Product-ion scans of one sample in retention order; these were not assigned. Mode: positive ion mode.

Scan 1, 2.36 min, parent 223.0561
mass Relative
76.1065 1
107.0604 1
108.0621 1
108.0684 4
114.8452 1
152.8967 1
159.0797 1
161.0448 1
163.0739 1
169.0629 1
176.9804 5
185.0822 14
186.0901 35
194.9905 1
199.9969 5
205.1224 1
223.0560 100

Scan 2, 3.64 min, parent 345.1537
mass Relative
83.0103 5
123.0418 100
137.0574 49
165.0526 5
179.0681 16
197.0785 65
271.1159 41
328.0690 5
345.1527 59

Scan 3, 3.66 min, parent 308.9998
mass Relative
125.0208 2
137.0586 1
163.0730 2
189.8917 1
221.1145 1
251.0877 1
251.1255 5
254.9853 1
308.9999 100

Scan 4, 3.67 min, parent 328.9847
mass Relative
97.0642 2
116.9564 3
123.0417 11
137.0570 6
181.0836 5
183.0628 5
197.0784 9
255.1206 10
304.1126 2
328.9848 100

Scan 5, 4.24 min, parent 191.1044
mass Relative
105.9629 23
113.8916 6
116.9666 7
139.9822 8
167.9646 6
167.9775 13
168.0249 11
191.1043 100

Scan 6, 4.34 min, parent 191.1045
mass Relative
90.9086 3
105.9632 11
139.9822 7
140.0300 6
150.0137 5
155.1325 4
167.9770 12
168.0257 7
173.0952 4
191.1045 100

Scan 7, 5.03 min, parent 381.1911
mass Relative
97.0649 5
121.0626 11
123.0416 19
137.0576 13
139.0744 5
179.1050 6
181.0830 9
193.0834 30
195.0989 11
209.0790 35
223.0939 8
235.0946 8
237.1097 15
251.0892 7
251.1257 12
267.1206 7
293.1371 7
307.1535 9
321.1660 7
323.1445 8
330.1575 6
381.1884 100

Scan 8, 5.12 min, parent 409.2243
mass Relative
97.0649 8
123.0333 6
123.0415 30
143.9369 5
163.0726 8
172.8151 6
177.0889 12
179.0682 30
179.1042 10
181.0836 12
193.0831 12
195.0991 22
223.0935 11
237.1101 50
245.9744 7
277.1408 7
293.1351 7
349.2003 9
351.1787 20
409.2205 100

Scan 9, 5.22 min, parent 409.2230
mass Relative
77.0409 6
97.0649 8
102.0710 6
105.1289 6
123.0419 47
137.0572 14
177.0896 7
179.0680 25
179.1044 14
181.0836 25
193.0839 15
195.0989 19
209.0787 11
221.1162 11
223.0935 11
237.1105 66
277.1414 9
291.1573 9
295.1499 12
349.1989 14
351.1785 23
409.2223 100

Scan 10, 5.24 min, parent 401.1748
mass Relative
121.0625 11
123.0417 100
123.0806 10
128.9536 8
129.9410 7
137.0573 70
137.0970 6
164.0800 9
165.0528 11
179.0679 19
181.0834 9
195.0992 10
197.0787 43
197.1143 8
211.0943 26
233.1099 6
237.1089 9
239.0880 8
253.1061 11
253.1413 11
271.1153 21
401.1775 24

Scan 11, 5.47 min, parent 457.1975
mass Relative
121.0627 15
123.0417 100
123.0801 5
125.0215 7
137.0575 73
163.0734 5
164.0811 7
165.0527 9
179.0682 14
179.1060 6
181.0834 11
193.0842 13
195.1001 10
197.0782 34
209.0796 9
221.1158 7
235.1327 6
237.1095 7
251.1263 6
253.1046 17
267.1207 17
327.1408 17

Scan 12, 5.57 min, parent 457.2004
mass Relative
97.0651 3
121.0626 34
123.0417 95
125.0210 4
136.0500 3
137.0574 100
164.0805 9
165.0524 11
177.0892 3
179.0677 20
181.0835 5
193.0833 11
195.0994 6
197.0787 19
211.0939 4
221.1139 4
237.1102 6
251.1265 5
253.1049 9
267.1205 7
327.1419 7
457.2020 9

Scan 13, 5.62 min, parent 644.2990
mass Relative
268.0968 100
286.1073 29
314.1386 26

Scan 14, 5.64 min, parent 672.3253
mass Relative
268.0969 100
286.1075 42
314.1386 42
336.1210 3

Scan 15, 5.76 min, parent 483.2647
mass Relative
121.0627 24
123.0416 100
137.0574 23
163.0728 7
164.0812 8
165.0890 9
177.0889 12
179.0685 18
179.1050 9
181.0837 19
193.0837 20
195.0989 15
221.1156 11
223.0943 16
235.1307 19
237.1099 39
251.1246 13
253.1051 10
279.1562 8
293.1707 11
295.1519 29
311.1461 10

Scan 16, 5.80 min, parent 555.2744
mass Relative
121.0622 8
123.0417 100
123.0803 11
137.0575 42
163.0738 8
165.0528 9
177.0884 13
179.0680 15
181.0830 28
193.0832 20
195.0988 18
205.0835 8
223.0949 8
237.1094 31
251.1266 15
253.1051 11
269.1354 7
277.1407 19
293.1362 7
295.1526 16
311.1461 12
425.2148 17

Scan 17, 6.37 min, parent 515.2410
mass Relative
97.0650 8
121.0623 10
123.0417 100
123.0802 8
137.0575 52
153.0531 8
175.0342 8
179.0675 22
181.0835 25
193.0831 16
195.0991 20
197.0783 25
237.1100 36
251.1251 10
253.1040 15
295.1506 8
307.1517 7
311.1455 17
325.1661 9
327.1411 9
385.1826 12
515.2471 25

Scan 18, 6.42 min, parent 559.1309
mass Relative
81.8834 2
90.9765 2
123.0419 12
137.0578 3
181.0833 5
195.1004 3
197.0792 3
218.9202 3
219.0233 2
226.9513 3
237.1115 4
253.1416 2
317.8038 2
439.7991 2
505.5345 2
559.1321 100

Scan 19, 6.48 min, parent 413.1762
mass Relative
95.0860 7
121.0627 13
123.0417 100
137.0575 29
179.0674 17
181.0832 14
193.0835 13
197.0788 13
205.0827 7
209.0786 75
211.0952 7
223.0943 50
225.0742 12
235.1314 6
237.1091 8
251.0889 9
253.1049 14
265.1055 7
283.1153 31
325.1628 6
339.1411 8
372.1677 7

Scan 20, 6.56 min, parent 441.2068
mass Relative
121.0626 18
123.0418 100
123.0806 7
137.0574 37
163.0731 6
165.0524 8
177.0885 8
179.0679 17
181.0834 22
193.0834 24
195.0994 8
197.0785 22
209.0777 15
223.0943 6
235.1315 13
237.1099 47
251.1260 34
253.1040 15
293.1362 9
295.1518 11
311.1469 28
441.2007 40

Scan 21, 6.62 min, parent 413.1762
mass Relative
121.0625 10
123.0417 100
125.0211 10
137.0575 26
165.0519 10
179.0680 15
181.0831 14
193.0841 20
195.0993 13
197.0782 16
207.1003 6
209.0783 86
211.0936 7
223.0943 51
225.0739 10
237.1096 17
251.0877 10
253.1047 12
283.1159 39
325.1623 9
327.1415 7
339.1422 8

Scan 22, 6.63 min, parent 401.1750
mass Relative
121.0625 12
123.0418 100
125.0209 5
137.0575 46
137.0959 5
139.0734 7
155.0683 5
165.0526 5
179.0677 22
181.0835 14
193.0833 7
195.0993 11
197.0785 44
211.0943 17
213.1085 5
237.1090 8
251.1247 5
253.1051 12
253.1408 7
271.1159 23
327.1412 9
401.1706 24

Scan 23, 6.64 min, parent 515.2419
mass Relative
90.9772 8
121.0628 12
123.0418 100
137.0573 44
175.0338 9
177.0889 9
179.0675 11
181.0836 27
193.0836 11
195.0993 15
197.0791 27
209.0782 8
235.1315 9
237.1097 47
251.1257 13
253.1032 11
255.1198 8
271.1148 8
293.1355 9
311.1468 16
325.1636 13
385.1821 13

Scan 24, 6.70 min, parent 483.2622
mass Relative
121.0624 17
123.0417 100
137.0576 31
163.0730 12
165.0522 10
177.0887 16
179.0679 24
181.0838 32
193.0838 27
195.0990 23
197.0787 11
209.0788 15
223.0952 13
235.1306 13
237.1100 64
251.1261 14
253.1057 11
277.1419 10
295.1517 50
311.1467 17
409.2219 11
483.2569 79

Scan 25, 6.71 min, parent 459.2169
mass Relative
97.0651 8
121.0631 6
123.0417 100
137.0571 39
165.0524 8
179.0670 20
181.0837 11
183.0633 8
193.0836 12
195.0995 12
197.0784 41
211.0944 18
235.1308 7
237.1100 38
251.1259 21
253.1061 7
255.1203 12
269.1345 8
271.1151 11
311.1457 16
385.1830 11
459.2147 41

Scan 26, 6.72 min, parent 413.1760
mass Relative
121.0624 8
123.0416 100
123.0803 9
137.0571 27
179.0679 16
179.1049 6
181.0836 13
193.0844 14
195.0995 17
197.0786 13
207.0999 7
209.0786 79
223.0940 47
237.1095 10
251.0887 17
253.1046 16
265.1052 11
267.1220 11
283.1154 30
325.1622 8
339.1400 17
413.1777 37

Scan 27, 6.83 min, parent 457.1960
mass Relative
121.0624 16
123.0417 100
125.0210 8
137.0573 61
139.0732 5
165.0524 10
177.0890 5
179.0679 15
181.0834 13
184.8900 5
193.0838 11
195.0992 9
197.0786 24
209.0791 8
211.0950 11
237.1096 17
253.1039 11
267.1197 11
295.1515 5
311.1438 6
327.1408 9
369.1891 5

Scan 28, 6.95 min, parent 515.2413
mass Relative
121.0625 10
123.0417 100
137.0574 41
175.0338 10
179.0680 17
181.0836 25
193.0835 11
195.0990 18
197.0788 28
211.0931 11
226.9511 7
237.1100 28
251.1256 13
253.1036 10
255.1206 11
267.1216 9
271.1158 9
293.1358 10
311.1473 13
325.1623 11
385.1841 13
515.2386 28

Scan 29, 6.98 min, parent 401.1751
mass Relative
121.0627 7
121.1016 5
123.0416 100
137.0572 54
139.0733 7
151.0731 5
165.0520 10
179.0683 18
181.0830 10
193.0833 8
195.0996 6
197.0784 48
211.0940 22
221.1159 6
237.1098 10
253.1042 16
253.1408 8
265.1049 5
271.1150 27
312.2986 6
327.1413 15
401.1734 34

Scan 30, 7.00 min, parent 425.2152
mass Relative
121.0621 10
123.0416 76
137.0573 26
151.0724 7
177.0884 14
179.0681 32
181.0836 22
193.0835 22
195.0992 24
197.0772 9
209.0779 13
221.1135 8
223.0937 9
235.1298 12
237.1098 100
253.1041 12
253.1391 7
293.1348 8
295.1508 26
307.1497 11
351.1774 16
425.2114 80

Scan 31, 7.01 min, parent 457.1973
mass Relative
121.0626 20
123.0417 100
125.0211 9
137.0573 75
163.0732 6
165.0522 12
179.0680 16
181.0838 14
193.0834 18
195.0994 13
197.0784 30
211.0941 14
223.0939 7
237.1100 16
251.1266 8
253.1051 12
267.1210 15
269.1349 8
295.1509 7
327.1409 10
369.1899 7
457.1971 10

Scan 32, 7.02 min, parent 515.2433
mass Relative
121.0624 9
123.0417 100
137.0574 48
165.0525 10
175.0346 11
177.0892 7
179.0674 17
181.0833 20
193.0839 10
195.0990 16
197.0784 25
209.0779 8
211.0941 9
237.1096 36
251.1255 11
253.1042 12
267.1187 8
293.1362 7
311.1487 11
325.1626 9
385.1850 7
515.2399 23

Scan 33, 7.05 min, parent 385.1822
mass Relative
97.0648 7
121.0620 8
123.0417 100
125.0207 7
137.0574 53
165.0518 8
177.0881 9
179.0683 19
179.1049 8
181.0841 14
183.0621 10
193.0836 21
195.0989 9
197.0783 47
237.1100 70
251.1245 7
253.1041 7
255.1204 23
293.1344 9
295.1505 6
311.1467 29
385.1814 86

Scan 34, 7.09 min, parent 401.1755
mass Relative
121.0622 9
123.0416 100
123.0804 4
125.0211 8
137.0573 52
139.0724 5
165.0519 12
179.0678 14
181.0834 9
195.0990 11
197.0784 45
211.0940 20
237.1095 10
253.1048 14
253.1405 5
255.1198 6
271.1162 22
295.1502 5
311.1445 4
327.1436 7
327.1783 4
401.1723 34

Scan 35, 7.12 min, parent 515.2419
mass Relative
97.0652 7
121.0625 9
123.0417 100
137.0576 45
153.0522 8
175.0341 12
177.0890 9
179.0676 17
181.0835 28
193.0835 17
195.0992 14
197.0781 33
209.0784 10
211.0927 17
237.1098 35
251.1255 16
253.1039 13
267.1208 11
293.1358 7
311.1469 13
325.1604 14
385.1842 11

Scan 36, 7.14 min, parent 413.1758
mass Relative
121.0628 16
123.0417 100
123.0802 12
137.0573 33
179.0678 16
179.1058 9
181.0836 16
191.0688 7
193.0832 10
197.0786 13
207.0991 10
209.0787 91
221.1162 7
223.0944 53
225.0749 8
237.1099 13
251.0884 11
253.1054 10
265.1048 8
283.1162 36
325.1276 8
339.1418 10

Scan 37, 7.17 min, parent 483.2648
mass Relative
121.0624 11
123.0416 100
137.0571 28
151.0726 10
177.0888 10
179.0677 18
181.0833 20
193.0837 15
195.0991 22
197.0784 10
209.0782 14
221.1146 11
223.0944 13
235.1308 12
237.1095 58
251.1257 23
253.1046 11
293.1352 9
295.1511 40
311.1470 14
353.1946 8
483.2580 73

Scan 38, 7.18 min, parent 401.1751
mass Relative
95.0852 5
97.0649 8
121.0625 9
123.0417 100
125.0208 11
137.0574 47
139.0728 6
155.0679 6
165.0520 13
179.0682 15
181.0835 10
193.0833 7
195.1003 10
197.0787 43
211.0945 30
237.1102 12
253.1054 17
253.1413 6
271.1166 23
295.1512 6
327.1418 9
401.1717 29

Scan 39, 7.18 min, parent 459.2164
mass Relative
123.0417 100
123.0803 8
137.0573 40
177.0884 8
179.0680 18
181.0840 25
183.0635 7
193.0836 16
195.0998 8
197.0787 43
197.1156 6
211.0938 20
237.1100 35
251.1257 16
253.1053 7
255.1198 12
271.1157 8
311.1462 18
329.1547 6
385.1828 15
417.4810 6
459.2169 42

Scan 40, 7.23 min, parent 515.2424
mass Relative
121.0622 11
123.0416 100
137.0575 45
165.0527 12
175.0344 16
177.0886 16
179.0678 21
181.0831 29
193.0837 13
195.0996 13
197.0779 30
209.0786 9
211.0939 12
235.1300 13
237.1100 43
251.1264 13
253.1049 13
255.1199 8
295.1527 12
325.1647 9
385.1832 10
515.2390 34

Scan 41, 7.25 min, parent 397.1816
mass Relative
121.0620 11
123.0416 50
125.0208 5
137.0575 18
177.0879 12
179.0673 11
179.1046 5
181.0831 7
193.0835 32
195.0986 8
197.0784 6
207.0992 15
209.0785 100
223.0933 9
235.0941 6
237.1099 50
251.1240 6
267.1201 24
309.1645 5
311.1456 6
323.1451 9
397.1807 84

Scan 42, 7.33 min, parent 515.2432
mass Relative
121.0622 13
123.0416 100
137.0575 42
165.0522 11
175.0341 12
177.0887 8
179.0681 17
181.0834 19
193.0836 19
195.0992 21
197.0778 26
211.0940 10
235.1306 13
237.1099 43
251.1256 10
253.1045 17
253.1414 12
267.1191 7
311.1471 17
325.1610 11
385.1838 13
515.2503 23

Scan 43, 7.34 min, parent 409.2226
mass Relative
123.0417 47
137.0576 16
177.0885 19
179.0679 46
179.1036 15
181.0835 12
193.0833 14
195.0997 19
205.0447 9
209.0783 8
221.1150 9
223.0948 16
237.1097 81
251.1255 9
279.1216 8
279.1559 8
291.1554 17
295.1506 7
335.1831 7
349.1981 11
351.1788 29
409.2233 100

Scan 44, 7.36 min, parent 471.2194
mass Relative
99.0445 9
123.0417 100
137.0573 28
179.1046 7
181.0834 23
193.0837 33
195.0986 7
197.0789 18
207.0994 11
209.0787 60
211.0938 12
223.0944 18
237.1100 21
251.1256 20
253.1039 10
267.1207 26
281.1367 11
283.1155 24
311.1452 12
323.1455 9
341.1578 7
471.2141 54

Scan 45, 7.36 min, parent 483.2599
mass Relative
121.0623 22
123.0416 100
137.0573 29
163.0726 10
165.0523 10
177.0887 14
179.0681 17
181.0834 35
193.0833 22
195.0992 29
209.0780 14
221.1146 12
223.0942 15
235.1301 13
237.1103 67
251.1251 16
293.1724 12
295.1516 44
311.1460 11
335.1841 10
353.1942 12
483.2546 67

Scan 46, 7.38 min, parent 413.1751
mass Relative
121.0623 14
123.0416 100
123.0803 10
137.0572 31
179.0676 16
179.1054 7
181.0840 9
193.0839 16
195.0986 9
197.0782 18
209.0786 71
223.0945 50
225.0728 6
237.1096 12
251.0882 12
253.1049 20
265.1044 12
267.1202 9
283.1156 40
325.1606 7
339.1402 10
413.1772 33

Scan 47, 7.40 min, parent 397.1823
mass Relative
121.0618 10
123.0417 63
137.0575 23
165.0519 8
177.0879 10
179.0674 12
181.0831 8
193.0837 24
195.0982 9
197.0771 6
207.0991 20
209.0785 100
223.0931 10
235.0939 6
237.1099 58
249.1079 7
261.0697 6
267.1207 26
311.1432 6
323.1468 15
365.1527 6
397.1804 93

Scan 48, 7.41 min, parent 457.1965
mass Relative
121.0625 25
123.0417 100
137.0572 57
164.0812 7
165.0520 7
179.0672 17
181.0838 18
193.0838 17
195.0994 16
197.0783 23
207.0993 9
211.0938 14
223.0942 7
235.1295 7
237.1111 17
253.1050 17
253.1409 10
267.1197 9
269.1351 8
295.1528 7
327.1408 13
457.1919 6

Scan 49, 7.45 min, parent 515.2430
mass Relative
121.0624 12
123.0418 100
137.0572 47
165.0523 7
175.0346 12
177.0886 8
179.0679 14
181.0837 19
183.0637 9
193.0833 21
195.0995 16
197.0783 27
211.0941 17
223.0945 9
237.1099 45
251.1254 10
253.1046 8
255.1206 7
295.1516 8
311.1464 18
325.1631 18
385.1849 15

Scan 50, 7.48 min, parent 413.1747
mass Relative
121.0621 11
123.0416 100
137.0575 25
179.0679 22
181.0838 12
193.0836 16
195.0987 5
197.0782 13
207.0986 7
209.0786 67
211.0952 6
223.0943 46
225.0738 12
237.1095 13
251.0880 5
251.1259 8
253.1039 7
265.1048 8
283.1161 34
325.1629 13
339.1427 11
413.1686 34

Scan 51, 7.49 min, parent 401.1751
mass Relative
80.0234 5
97.0645 5
121.0623 9
123.0416 100
125.0210 10
137.0573 47
139.0738 5
165.0523 8
179.0683 17
181.0838 9
193.0830 9
195.0987 6
197.0784 38
211.0943 22
213.1098 7
237.1099 10
253.1045 13
253.1403 5
271.1147 19
312.2979 20
327.1405 10
401.1702 29

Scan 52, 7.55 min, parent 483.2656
mass Relative
121.0621 15
123.0417 100
137.0572 27
163.0730 11
177.0885 11
179.0678 24
181.0836 23
193.0833 16
195.0992 37
209.0782 18
221.1138 13
223.0944 13
235.1289 13
237.1097 66
251.1253 25
253.1035 15
253.1418 14
293.1357 10
295.1515 46
309.1667 11
311.1463 17
353.1947 18

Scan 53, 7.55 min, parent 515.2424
mass Relative
121.0627 7
123.0417 100
137.0576 35
158.9648 9
175.0343 19
179.0677 23
181.0841 25
193.0845 14
195.0991 14
197.0791 26
209.0787 8
211.0948 8
237.1103 38
251.1250 16
253.1050 14
253.1412 8
267.1207 9
311.1485 11
325.1609 8
385.1838 9
441.2067 7
515.2413 29

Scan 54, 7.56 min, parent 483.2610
mass Relative
121.0625 17
123.0416 100
137.0576 38
163.0731 11
177.0885 10
179.0684 15
179.1043 13
181.0838 33
193.0835 16
195.0987 24
221.1151 10
223.0940 17
235.1300 19
237.1100 70
251.1252 20
253.1046 12
293.1373 10
295.1172 10
295.1504 45
311.1476 12
311.1818 10
483.2566 71

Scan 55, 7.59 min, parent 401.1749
mass Relative
80.0233 5
109.1009 7
121.0625 13
123.0416 100
125.0205 5
137.0573 61
155.0682 6
165.0523 12
179.0674 13
181.0831 11
193.0836 7
195.0996 13
197.0786 43
211.0948 27
213.1094 7
237.1097 10
253.1050 14
271.1139 27
311.1472 6
312.2977 16
327.1413 13
401.1705 28

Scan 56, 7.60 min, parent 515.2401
mass Relative
90.9765 11
121.0622 12
123.0416 100
137.0573 51
165.0524 12
175.0342 22
179.0675 16
181.0843 29
193.0842 18
195.0985 15
197.0788 31
209.0786 8
211.0939 12
223.0943 8
235.1302 8
237.1098 47
251.1254 12
253.1045 14
293.1364 8
295.1144 8
325.1614 10
385.1846 10

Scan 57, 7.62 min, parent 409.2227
mass Relative
97.0649 6
123.0418 42
137.0573 13
177.0887 14
179.0681 45
179.1039 11
181.0838 12
193.0835 15
195.0989 23
205.0449 9
223.0945 12
235.1299 8
237.1098 88
251.1261 9
279.1571 7
291.1567 14
293.1352 10
335.1850 7
341.1581 7
349.1991 12
351.1785 28
409.2225 100

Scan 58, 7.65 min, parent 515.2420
mass Relative
90.9767 11
121.0626 10
123.0418 100
137.0569 49
165.0524 11
175.0340 19
177.0882 8
179.0679 24
181.0838 24
193.0829 16
195.0995 20
197.0780 19
211.0950 9
235.1305 8
237.1096 34
251.1251 9
253.1055 18
293.1351 8
295.1527 11
311.1481 11
325.1636 10
385.1827 9

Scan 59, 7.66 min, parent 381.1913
mass Relative
121.0625 35
123.0417 100
125.0210 7
135.0782 11
137.0575 66
163.0729 7
164.0809 8
177.0887 7
179.0681 24
181.0837 17
193.0839 15
195.0993 18
197.0785 9
209.0783 14
211.0941 8
223.0941 8
235.1314 8
237.1095 25
253.1047 31
253.1407 8
295.1516 21
309.1306 10

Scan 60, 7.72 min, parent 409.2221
mass Relative
123.0417 36
137.0573 9
177.0885 15
179.0682 34
179.1046 12
181.0834 8
193.0836 14
195.0992 19
205.0446 10
209.0790 9
221.1151 11
223.0941 16
235.1303 7
237.1100 86
279.1569 7
291.1570 12
295.1526 12
321.1667 7
335.1826 9
349.1984 11
351.1778 21
409.2222 100

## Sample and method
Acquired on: Q Exactive
Run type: pooled QC
Data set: Coral Organelles
Keywords: Coral, non-targted metabolomics
